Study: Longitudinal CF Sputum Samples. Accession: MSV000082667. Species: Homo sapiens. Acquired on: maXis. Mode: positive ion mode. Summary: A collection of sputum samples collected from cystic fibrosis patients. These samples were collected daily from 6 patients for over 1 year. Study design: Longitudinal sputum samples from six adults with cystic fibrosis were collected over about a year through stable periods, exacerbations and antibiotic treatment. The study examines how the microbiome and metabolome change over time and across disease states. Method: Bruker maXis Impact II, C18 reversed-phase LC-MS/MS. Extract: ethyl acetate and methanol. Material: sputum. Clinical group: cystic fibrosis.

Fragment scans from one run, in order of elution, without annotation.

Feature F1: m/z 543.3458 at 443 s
(104.103,34%)
(163.108,7%)
(203.084,6%)
(226.122,11%)
(255.074,7%)
(364.297,7%)
(403.233,7%)
(404.839,9%)
(439.225,7%)
(440.272,9%)
(441.165,7%)
(475.693,6%)
(487.281,100%)
(487.336,6%)
(488.274,7%)
(513.715,8%)
(529.367,9%)
(531.199,6%)

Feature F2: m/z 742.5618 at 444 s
(135.116,2%)
(140.063,3%)
(153.123,3%)
(164.003,4%)
(180.180,3%)
(184.071,100%)
(185.076,5%)
(293.168,3%)
(308.297,2%)
(405.168,2%)
(547.252,3%)
(601.528,11%)
(602.521,7%)
(603.533,11%)
(604.539,6%)
(605.544,8%)
(617.443,2%)
(683.503,3%)

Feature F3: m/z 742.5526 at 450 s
(86.094,3%)
(95.083,4%)
(163.146,4%)
(184.070,100%)
(279.175,2%)
(308.308,3%)
(416.219,2%)
(494.187,2%)
(592.299,2%)
(601.521,10%)
(602.522,7%)
(603.535,17%)
(604.538,6%)
(605.550,12%)
(683.496,3%)
(703.472,2%)
(739.554,2%)
(740.577,3%)

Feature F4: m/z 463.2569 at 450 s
(202.168,5%)
(252.890,5%)
(256.981,5%)
(291.267,5%)
(294.313,100%)
(298.986,7%)
(301.228,10%)
(312.327,36%)
(317.002,6%)
(319.189,9%)
(362.199,5%)
(387.205,6%)
(392.294,15%)
(404.970,5%)
(417.233,7%)
(448.314,19%)
(448.356,5%)
(460.399,5%)

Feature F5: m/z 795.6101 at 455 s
(109.095,1%)
(124.992,2%)
(168.064,1%)
(184.070,100%)
(185.074,14%)
(186.075,2%)
(194.997,1%)
(312.319,2%)
(339.286,4%)
(341.295,2%)
(342.312,2%)
(457.243,1%)
(459.245,3%)
(580.583,2%)
(605.555,2%)
(606.553,12%)
(607.560,8%)
(655.561,3%)

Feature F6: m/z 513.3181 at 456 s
(98.983,9%)
(104.102,17%)
(113.127,12%)
(155.007,17%)
(173.075,8%)
(184.070,33%)
(210.024,11%)
(256.260,19%)
(274.282,9%)
(285.277,12%)
(287.103,9%)
(341.305,100%)
(342.315,14%)
(348.862,9%)
(371.266,9%)
(389.282,9%)
(477.312,9%)
(510.385,11%)

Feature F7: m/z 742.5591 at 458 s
(95.083,2%)
(181.153,3%)
(184.070,100%)
(184.105,4%)
(185.074,3%)
(194.999,3%)
(263.233,3%)
(279.276,2%)
(367.135,3%)
(537.521,3%)
(551.505,3%)
(601.518,9%)
(602.534,3%)
(603.539,16%)
(604.541,3%)
(605.554,13%)
(683.503,4%)
(742.570,3%)

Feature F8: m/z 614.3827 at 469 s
(126.049,10%)
(133.081,10%)
(138.050,100%)
(168.060,72%)
(169.066,10%)
(186.074,41%)
(204.083,41%)
(205.085,10%)
(252.263,9%)
(264.267,91%)
(282.274,25%)
(366.140,31%)
(367.142,8%)
(490.500,7%)
(502.495,27%)
(505.513,11%)
(520.510,62%)
(521.508,20%)

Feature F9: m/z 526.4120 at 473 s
(88.033,7%)
(102.085,10%)
(103.088,8%)
(155.008,10%)
(184.066,11%)
(223.095,7%)
(255.235,37%)
(256.238,8%)
(285.275,8%)
(298.208,9%)
(312.287,100%)
(313.286,13%)
(327.210,7%)
(338.301,29%)
(341.303,64%)
(342.306,15%)
(354.296,9%)
(526.410,19%)

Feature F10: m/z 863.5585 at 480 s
(135.115,11%)
(184.073,40%)
(204.084,40%)
(263.234,11%)
(264.270,11%)
(350.137,16%)
(366.126,13%)
(502.490,22%)
(520.521,17%)
(521.503,19%)
(569.221,13%)
(603.533,100%)
(604.534,25%)
(605.545,40%)
(606.553,29%)
(682.563,14%)
(690.472,12%)
(861.337,11%)

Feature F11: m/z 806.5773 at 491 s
(124.992,3%)
(146.978,5%)
(184.070,100%)
(185.075,4%)
(263.235,3%)
(337.271,4%)
(361.273,5%)
(367.136,4%)
(389.303,5%)
(603.517,7%)
(605.539,9%)
(623.499,4%)
(625.508,8%)
(749.514,4%)
(749.545,5%)
(751.525,5%)
(804.579,4%)
(806.566,4%)

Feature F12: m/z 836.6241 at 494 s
(91.051,9%)
(98.979,11%)
(184.070,100%)
(185.075,10%)
(369.185,9%)
(509.276,9%)
(575.497,11%)
(577.523,10%)
(578.530,9%)
(605.553,9%)
(654.548,11%)
(655.565,11%)
(747.498,22%)
(774.511,9%)
(774.557,9%)
(775.583,11%)
(834.515,18%)
(836.622,11%)

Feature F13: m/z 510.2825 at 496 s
(113.053,17%)
(138.047,15%)
(140.067,17%)
(164.980,18%)
(184.069,16%)
(237.104,11%)
(264.263,14%)
(293.212,12%)
(323.138,14%)
(323.188,11%)
(329.020,11%)
(383.216,13%)
(426.325,11%)
(449.305,11%)
(453.248,11%)
(454.216,17%)
(489.328,13%)
(510.283,100%)

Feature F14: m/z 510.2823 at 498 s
(137.088,11%)
(138.050,17%)
(171.028,10%)
(205.192,9%)
(207.982,11%)
(228.047,11%)
(255.044,10%)
(261.189,9%)
(266.268,11%)
(269.138,14%)
(331.062,9%)
(332.150,10%)
(345.182,9%)
(369.346,11%)
(391.272,8%)
(453.212,49%)
(507.320,8%)
(510.286,100%)

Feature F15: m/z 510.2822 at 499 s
(131.082,28%)
(177.084,25%)
(178.050,30%)
(184.068,37%)
(266.105,26%)
(267.119,30%)
(279.117,19%)
(282.125,34%)
(340.214,19%)
(343.194,28%)
(453.206,83%)
(454.237,25%)
(479.210,25%)
(480.253,20%)
(510.279,100%)

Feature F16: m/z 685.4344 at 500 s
(127.106,7%)
(168.062,5%)
(183.098,5%)
(184.070,38%)
(201.158,5%)
(248.168,7%)
(309.129,7%)
(316.200,7%)
(318.202,5%)
(353.264,12%)
(399.228,9%)
(407.176,7%)
(479.318,6%)
(510.325,5%)
(536.309,5%)
(629.433,6%)
(646.367,6%)
(685.434,100%)

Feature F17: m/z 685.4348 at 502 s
(104.102,4%)
(124.997,6%)
(184.072,43%)
(250.258,4%)
(310.191,4%)
(348.366,5%)
(353.123,4%)
(353.264,100%)
(354.270,15%)
(355.299,4%)
(379.175,4%)
(439.210,4%)
(497.269,4%)
(498.325,4%)
(548.385,4%)
(552.332,7%)
(603.453,4%)
(685.433,66%)

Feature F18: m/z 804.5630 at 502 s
(86.092,4%)
(146.978,12%)
(184.070,100%)
(185.075,5%)
(223.103,4%)
(385.274,4%)
(406.752,4%)
(519.269,4%)
(605.544,8%)
(617.506,4%)
(619.519,6%)
(621.479,8%)
(625.530,6%)
(745.465,5%)
(749.506,10%)
(801.582,6%)
(802.681,4%)
(804.560,11%)

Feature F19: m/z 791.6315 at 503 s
(124.997,2%)
(184.071,100%)
(185.075,7%)
(267.264,1%)
(339.288,1%)
(352.280,2%)
(603.531,3%)
(604.541,2%)
(605.549,30%)
(606.553,13%)
(607.553,2%)
(608.571,1%)
(731.484,2%)
(735.525,1%)
(788.614,4%)
(789.618,2%)
(791.634,2%)

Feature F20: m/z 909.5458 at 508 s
(107.081,10%)
(184.071,38%)
(283.019,100%)
(284.026,9%)
(286.995,8%)
(441.161,7%)
(453.224,7%)
(486.185,7%)
(572.891,9%)
(627.542,14%)
(628.532,15%)
(629.546,27%)
(630.547,17%)
(631.603,8%)
(649.522,15%)
(651.533,8%)
(905.459,7%)
(909.547,35%)

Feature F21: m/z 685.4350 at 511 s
(175.141,3%)
(183.066,2%)
(184.071,7%)
(209.082,3%)
(237.106,2%)
(333.206,2%)
(339.149,2%)
(401.230,2%)
(496.291,4%)
(497.272,6%)
(523.297,2%)
(541.244,2%)
(552.331,3%)
(553.335,4%)
(609.396,3%)
(665.461,6%)
(669.485,2%)
(685.436,100%)

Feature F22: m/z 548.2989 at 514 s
(81.063,15%)
(85.057,10%)
(96.088,10%)
(119.082,100%)
(120.080,14%)
(133.062,18%)
(134.073,8%)
(141.123,9%)
(156.011,9%)
(263.129,34%)
(277.102,8%)
(374.372,60%)
(375.380,23%)
(376.381,10%)
(392.386,35%)
(393.390,11%)
(405.159,8%)
(472.358,9%)

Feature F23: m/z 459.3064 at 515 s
(129.100,7%)
(133.097,8%)
(134.072,6%)
(134.091,8%)
(137.054,7%)
(143.969,5%)
(182.086,4%)
(188.007,4%)
(190.161,5%)
(197.079,11%)
(209.188,6%)
(228.938,5%)
(232.121,5%)
(416.178,6%)
(459.306,100%)

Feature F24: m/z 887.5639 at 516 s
(105.066,10%)
(126.098,10%)
(129.063,9%)
(184.070,44%)
(247.242,9%)
(265.261,10%)
(283.017,60%)
(341.303,73%)
(342.316,18%)
(603.524,11%)
(625.523,17%)
(627.536,100%)
(628.539,92%)
(629.555,31%)
(630.554,14%)
(817.591,14%)
(884.723,9%)
(887.558,10%)

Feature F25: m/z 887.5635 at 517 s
(133.095,7%)
(159.117,7%)
(179.135,6%)
(184.072,52%)
(204.182,7%)
(208.013,8%)
(212.125,7%)
(283.016,26%)
(324.993,7%)
(341.295,28%)
(625.505,10%)
(627.535,100%)
(628.539,31%)
(629.550,44%)
(630.541,7%)
(883.731,7%)
(885.546,11%)
(885.747,7%)

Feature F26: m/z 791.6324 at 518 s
(184.070,100%)
(185.074,6%)
(186.077,2%)
(352.282,1%)
(603.530,4%)
(604.538,3%)
(605.550,27%)
(606.552,14%)
(607.554,2%)
(611.540,1%)
(731.503,1%)
(787.599,2%)
(788.616,4%)
(789.626,2%)
(791.641,2%)

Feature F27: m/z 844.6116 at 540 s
(86.092,5%)
(146.983,10%)
(178.050,5%)
(184.071,100%)
(377.232,5%)
(609.391,5%)
(655.564,8%)
(656.576,7%)
(659.613,11%)
(661.546,5%)
(662.607,10%)
(783.529,23%)
(785.545,10%)
(787.560,13%)
(789.584,5%)
(826.527,4%)
(842.628,12%)
(844.609,14%)

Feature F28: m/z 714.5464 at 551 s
(146.974,5%)
(184.070,100%)
(184.131,5%)
(293.287,5%)
(304.252,4%)
(339.286,4%)
(509.498,3%)
(509.526,4%)
(520.515,3%)
(542.481,5%)
(575.501,18%)
(653.442,4%)
(655.461,13%)
(656.481,3%)
(666.484,6%)
(667.484,4%)
(675.883,5%)
(714.537,9%)

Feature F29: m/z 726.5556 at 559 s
(93.067,12%)
(109.098,11%)
(146.977,23%)
(184.071,38%)
(203.175,10%)
(266.279,10%)
(279.268,15%)
(337.272,32%)
(339.286,40%)
(361.273,72%)
(362.276,22%)
(364.261,24%)
(542.491,100%)
(543.495,44%)
(583.508,9%)
(666.482,87%)
(667.487,35%)
(726.559,17%)

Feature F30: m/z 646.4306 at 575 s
(179.104,7%)
(213.115,8%)
(234.153,8%)
(235.151,8%)
(239.098,7%)
(241.108,7%)
(264.262,8%)
(280.156,12%)
(326.161,7%)
(375.138,9%)
(474.284,16%)
(475.290,8%)
(481.255,10%)
(534.309,15%)
(586.408,34%)
(587.403,12%)
(643.482,9%)
(646.425,100%)

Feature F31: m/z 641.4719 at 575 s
(176.154,6%)
(179.097,6%)
(207.133,10%)
(220.160,6%)
(234.148,49%)
(235.138,12%)
(262.147,17%)
(280.154,100%)
(281.152,19%)
(289.171,7%)
(308.195,6%)
(320.144,11%)
(388.840,6%)
(471.257,7%)
(542.492,6%)
(543.428,7%)
(639.406,13%)
(641.470,6%)

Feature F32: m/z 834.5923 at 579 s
(146.979,5%)
(184.070,100%)
(236.235,15%)
(264.266,18%)
(361.270,5%)
(474.471,7%)
(492.478,21%)
(493.485,11%)
(649.509,12%)
(651.527,8%)
(653.548,8%)
(773.510,9%)
(774.513,13%)
(776.589,13%)
(816.586,13%)
(830.689,5%)
(832.577,21%)
(834.600,11%)

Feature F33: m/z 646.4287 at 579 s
(184.116,6%)
(188.140,12%)
(191.138,7%)
(223.093,7%)
(224.095,8%)
(234.145,6%)
(245.141,8%)
(262.145,8%)
(270.255,8%)
(280.149,20%)
(366.264,7%)
(412.294,6%)
(474.285,7%)
(475.290,7%)
(488.293,6%)
(586.406,24%)
(644.421,11%)
(646.427,100%)

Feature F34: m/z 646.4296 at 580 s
(133.095,7%)
(169.098,7%)
(216.135,7%)
(262.138,11%)
(278.144,9%)
(280.148,33%)
(281.157,11%)
(298.166,8%)
(335.218,8%)
(340.176,10%)
(445.292,7%)
(474.280,21%)
(534.312,9%)
(586.400,30%)
(587.441,9%)
(588.410,8%)
(590.411,9%)
(646.430,100%)

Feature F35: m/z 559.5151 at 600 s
(121.096,5%)
(137.129,5%)
(169.966,5%)
(557.445,16%)
(559.516,100%)

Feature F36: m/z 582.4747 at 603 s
(95.080,8%)
(98.079,9%)
(102.089,8%)
(123.109,9%)
(137.053,7%)
(184.070,10%)
(193.047,7%)
(282.278,9%)
(300.319,9%)
(311.295,21%)
(312.296,13%)
(324.285,7%)
(328.330,14%)
(334.025,7%)
(368.349,100%)
(369.355,21%)
(394.365,8%)
(582.467,16%)

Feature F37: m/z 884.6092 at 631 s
(184.067,19%)
(331.152,4%)
(348.097,5%)
(427.186,4%)
(884.604,100%)

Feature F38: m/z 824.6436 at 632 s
(175.131,10%)
(184.069,100%)
(185.084,13%)
(311.252,8%)
(328.204,10%)
(379.021,6%)
(386.270,7%)
(476.309,7%)
(477.265,5%)
(637.535,9%)
(679.958,6%)
(734.618,9%)
(756.576,6%)
(762.526,6%)
(767.518,6%)
(822.640,6%)
(824.648,9%)

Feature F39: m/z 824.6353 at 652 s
(146.990,6%)
(184.070,100%)
(184.127,7%)
(185.079,8%)
(203.145,7%)
(248.100,7%)
(332.293,7%)
(361.336,6%)
(479.156,8%)
(532.867,6%)
(571.466,6%)
(615.563,6%)
(756.548,11%)
(757.541,10%)
(761.545,6%)
(763.592,12%)
(821.527,7%)
(822.630,7%)

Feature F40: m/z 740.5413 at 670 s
(121.099,7%)
(146.982,8%)
(184.071,100%)
(185.068,4%)
(186.070,6%)
(223.093,4%)
(239.235,4%)
(306.122,5%)
(361.272,9%)
(378.280,4%)
(599.496,6%)
(601.518,5%)
(603.549,14%)
(605.572,5%)
(681.494,5%)
(683.508,5%)
(698.494,4%)
(728.520,5%)

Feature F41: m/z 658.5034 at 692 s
(125.053,5%)
(178.130,9%)
(251.117,8%)
(265.126,9%)
(284.267,5%)
(295.191,7%)
(318.101,6%)
(413.292,7%)
(416.231,9%)
(544.364,11%)
(546.363,11%)
(546.403,11%)
(547.390,8%)
(655.490,8%)
(656.476,11%)
(656.518,5%)
(656.558,6%)
(658.504,100%)

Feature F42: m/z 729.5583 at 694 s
(146.976,8%)
(184.071,100%)
(212.133,6%)
(313.280,6%)
(337.272,44%)
(338.280,14%)
(339.288,23%)
(365.304,8%)
(390.270,5%)
(392.299,8%)
(545.469,8%)
(585.508,6%)
(588.550,9%)
(590.560,6%)
(668.517,7%)
(669.504,5%)
(726.533,6%)
(727.567,6%)

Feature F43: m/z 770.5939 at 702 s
(95.078,6%)
(120.966,5%)
(146.977,14%)
(164.007,12%)
(184.070,100%)
(194.995,18%)
(323.141,7%)
(341.302,6%)
(433.226,7%)
(479.337,5%)
(577.518,5%)
(627.545,5%)
(708.267,5%)
(710.509,7%)
(721.526,5%)
(723.470,6%)
(731.496,6%)
(767.589,6%)

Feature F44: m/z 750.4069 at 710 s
(93.064,3%)
(164.007,8%)
(184.071,41%)
(185.075,6%)
(337.274,3%)
(361.274,15%)
(362.278,4%)
(392.291,6%)
(605.557,6%)
(611.539,5%)
(613.553,4%)
(707.499,6%)
(709.381,100%)
(710.386,44%)
(711.380,55%)
(712.269,3%)
(712.385,14%)
(748.515,5%)

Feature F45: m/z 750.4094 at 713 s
(91.050,5%)
(164.006,9%)
(184.069,24%)
(203.177,6%)
(279.271,5%)
(307.293,5%)
(330.275,6%)
(337.275,5%)
(361.273,27%)
(385.277,7%)
(392.292,13%)
(705.491,4%)
(707.500,9%)
(709.377,100%)
(710.385,61%)
(711.382,61%)
(712.383,15%)
(748.521,4%)

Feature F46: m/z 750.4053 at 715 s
(120.961,4%)
(135.117,8%)
(184.070,36%)
(186.008,4%)
(307.294,5%)
(361.271,25%)
(362.275,5%)
(363.286,4%)
(392.296,6%)
(611.538,5%)
(707.507,5%)
(709.380,100%)
(710.378,59%)
(711.379,46%)
(712.376,17%)
(712.480,4%)
(713.386,5%)
(746.606,5%)

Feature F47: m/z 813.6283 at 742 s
(110.022,6%)
(120.964,6%)
(124.996,6%)
(146.977,23%)
(164.994,11%)
(184.072,100%)
(207.989,6%)
(267.081,5%)
(604.530,6%)
(605.545,10%)
(606.550,8%)
(627.533,10%)
(628.550,8%)
(752.545,11%)
(753.532,10%)
(810.592,6%)
(811.617,10%)
(813.626,6%)

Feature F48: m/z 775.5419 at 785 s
(120.961,16%)
(164.005,15%)
(184.072,100%)
(186.074,8%)
(307.300,9%)
(339.288,10%)
(385.276,10%)
(386.291,7%)
(463.225,8%)
(611.541,9%)
(633.526,13%)
(635.536,8%)
(731.498,30%)
(732.503,12%)
(733.510,7%)
(772.524,14%)
(773.529,10%)
(775.541,13%)

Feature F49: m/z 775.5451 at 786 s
(120.963,10%)
(164.004,9%)
(184.070,100%)
(195.000,5%)
(307.299,11%)
(385.272,6%)
(387.285,6%)
(392.283,4%)
(463.226,6%)
(634.550,7%)
(635.520,4%)
(731.498,32%)
(732.511,11%)
(733.514,6%)
(772.516,11%)
(772.621,7%)
(773.516,8%)
(775.539,14%)

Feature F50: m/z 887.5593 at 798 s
(133.069,10%)
(184.071,62%)
(203.174,15%)
(265.010,9%)
(283.018,100%)
(284.026,14%)
(341.304,17%)
(342.306,14%)
(604.558,10%)
(605.542,9%)
(606.555,13%)
(607.555,20%)
(627.531,84%)
(628.538,40%)
(629.537,25%)
(820.497,11%)
(885.547,32%)
(887.569,29%)

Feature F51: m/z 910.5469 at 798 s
(184.070,31%)
(203.051,7%)
(283.016,100%)
(284.018,22%)
(286.987,6%)
(324.999,6%)
(341.307,7%)
(627.534,12%)
(628.537,10%)
(629.548,13%)
(630.552,8%)
(631.550,12%)
(647.493,10%)
(649.518,24%)
(650.526,11%)
(907.528,13%)
(908.520,7%)
(910.549,29%)

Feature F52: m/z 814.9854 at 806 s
(184.072,100%)
(204.085,17%)
(207.994,13%)
(274.087,10%)
(341.310,9%)
(366.138,15%)
(367.141,14%)
(605.550,10%)
(627.536,22%)
(628.540,11%)
(629.548,25%)
(630.555,13%)
(630.620,9%)
(631.557,21%)
(633.573,10%)
(657.240,9%)
(811.662,10%)
(812.672,9%)

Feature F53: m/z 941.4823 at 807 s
(84.051,42%)
(123.112,37%)
(172.112,33%)
(359.163,100%)
(360.161,54%)
(429.261,44%)
(456.147,37%)
(495.165,66%)
(499.743,34%)
(575.504,39%)
(583.167,42%)
(614.381,37%)
(637.255,40%)
(681.269,52%)
(699.458,35%)
(739.788,37%)
(788.446,34%)
(861.799,34%)

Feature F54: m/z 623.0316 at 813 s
(128.067,10%)
(169.132,14%)
(186.013,11%)
(202.098,11%)
(212.972,12%)
(242.916,13%)
(290.926,19%)
(331.971,11%)
(413.960,14%)
(414.951,17%)
(415.973,16%)
(475.775,12%)
(477.999,26%)
(540.002,82%)
(558.012,24%)
(568.308,13%)
(575.399,13%)
(623.032,100%)
